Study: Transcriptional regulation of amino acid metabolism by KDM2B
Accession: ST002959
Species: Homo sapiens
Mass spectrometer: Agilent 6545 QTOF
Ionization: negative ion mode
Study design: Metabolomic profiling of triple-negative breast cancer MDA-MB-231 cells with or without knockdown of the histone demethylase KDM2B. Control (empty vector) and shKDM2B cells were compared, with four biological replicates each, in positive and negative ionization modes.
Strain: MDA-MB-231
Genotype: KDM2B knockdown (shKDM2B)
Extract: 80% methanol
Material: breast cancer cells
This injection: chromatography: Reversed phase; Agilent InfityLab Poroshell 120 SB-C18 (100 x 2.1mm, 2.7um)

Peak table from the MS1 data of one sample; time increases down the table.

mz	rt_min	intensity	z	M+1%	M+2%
245.979	1.30	1.1e5	-	-	-
282.778	1.30	1.0e5	-	-	-
522.955	1.30	9.9e4	-	-	-
368.055	1.30	7.3e4	-	-	-
224.819	1.30	6.9e4	-	-	-
626.635	1.30	4.7e4	-	-	-
224.933	1.30	4.1e4	-	-	-
283.079	1.32	2.0e5	-	-	-
158.846	1.32	1.0e5	-	-	-
198.808	1.32	8.9e4	-	-	-
153.867	1.32	8.9e4	-	-	-
515.788	1.32	5.0e4	-	-	-
410.742	1.33	1.4e5	-	-	-
242.984	1.33	1.1e5	-	-	-
350.786	1.33	1.0e5	-	-	-
458.948	1.33	8.5e4	-	-	-
759.127	1.33	8.3e4	-	-	-
509.430	1.33	7.9e4	-	-	-
470.698	1.33	7.8e4	-	-	-
402.737	1.33	6.9e4	-	-	-
369.000	1.33	5.2e4	-	-	-
269.054	1.33	4.9e4	-	-	-
424.017	1.33	4.5e4	-	-	-
160.060	1.34	3.7e5	-	-	-
384.718	1.34	2.3e5	-	-	-
234.992	1.34	2.2e5	-	-	-
149.044	1.34	2.0e5	-	-	-
178.036	1.34	1.5e5	-	-	-
114.055	1.34	1.1e5	-	-	-
408.745	1.34	9.6e4	-	-	-
209.023	1.34	9.5e4	-	-	-
468.701	1.34	9.1e4	-	-	-
502.634	1.34	8.8e4	-	-	-
500.636	1.34	8.3e4	-	-	-
236.989	1.34	8.2e4	-	-	-
568.389	1.34	8.1e4	1	55	-
296.993	1.34	8.1e4	-	-	-
294.949	1.34	7.8e4	-	-	-
644.990	1.34	7.7e4	-	-	-
480.450	1.34	7.4e4	-	-	-
510.429	1.34	7.1e4	-	-	-
564.634	1.34	6.4e4	-	-	-
566.368	1.34	6.1e4	-	-	-
806.979	1.34	5.5e4	-	-	-
538.889	1.34	5.3e4	-	-	-
558.595	1.34	4.6e4	-	-	-
602.896	1.34	4.0e4	-	-	-
598.365	1.34	4.0e4	-	-	-
229.989	1.34	3.9e4	-	-	-
332.064	1.34	3.8e4	-	-	-
274.105	1.35	3.6e5	-	-	-
360.971	1.35	2.4e5	-	-	-
424.977	1.35	1.7e5	-	-	-
444.674	1.35	1.4e5	-	-	-
221.059	1.35	1.2e5	-	-	-
418.930	1.35	8.1e4	-	-	-
807.972	1.35	7.9e4	-	-	-
567.366	1.35	7.2e4	-	-	-
560.592	1.35	6.9e4	-	-	-
865.927	1.35	6.9e4	-	-	-
544.937	1.35	6.1e4	-	-	-
226.949	1.35	5.9e4	-	-	-
562.590	1.35	5.6e4	-	-	-
400.693	1.35	5.0e4	-	-	-
161.841	1.35	4.9e4	-	-	-
540.894	1.35	4.8e4	-	-	-
354.045	1.35	4.4e4	-	-	-
440.680	1.35	4.1e4	-	-	-
586.615	1.35	4.0e4	-	-	-
476.888	1.35	4.0e4	-	-	-
548.379	1.35	3.7e4	-	-	-
518.607	1.35	3.6e4	-	-	-
425.081	1.36	1.8e5	-	-	-
482.935	1.36	1.2e5	-	-	-
460.955	1.36	1.0e5	-	-	-
382.722	1.36	9.4e4	-	-	-
539.409	1.36	8.6e4	2	45	-
380.016	1.36	8.0e4	-	-	-
479.429	1.36	7.7e4	-	-	-
537.387	1.36	7.6e4	-	-	-
644.031	1.36	7.4e4	-	-	-
447.063	1.36	5.9e4	-	-	-
208.028	1.36	4.8e4	-	-	-
249.992	1.36	4.7e4	-	-	-
125.995	1.36	4.1e4	-	-	-
261.073	1.37	3.1e5	1	13	-
207.836	1.37	2.9e5	-	-	-
205.839	1.37	2.8e5	-	-	-
89.023	1.37	2.3e5	-	-	-
218.873	1.37	2.2e5	-	-	-
278.830	1.37	2.2e5	-	-	-
805.976	1.37	2.2e5	-	-	-
587.030	1.37	2.1e5	1	20	-
801.932	1.37	1.8e5	1	22	106
140.912	1.37	1.8e5	-	-	-
657.037	1.37	1.5e5	2	45	-
628.559	1.37	1.2e5	-	-	-
209.833	1.37	1.2e5	-	-	-
405.033	1.37	1.1e5	-	-	-
863.932	1.37	1.0e5	-	-	-
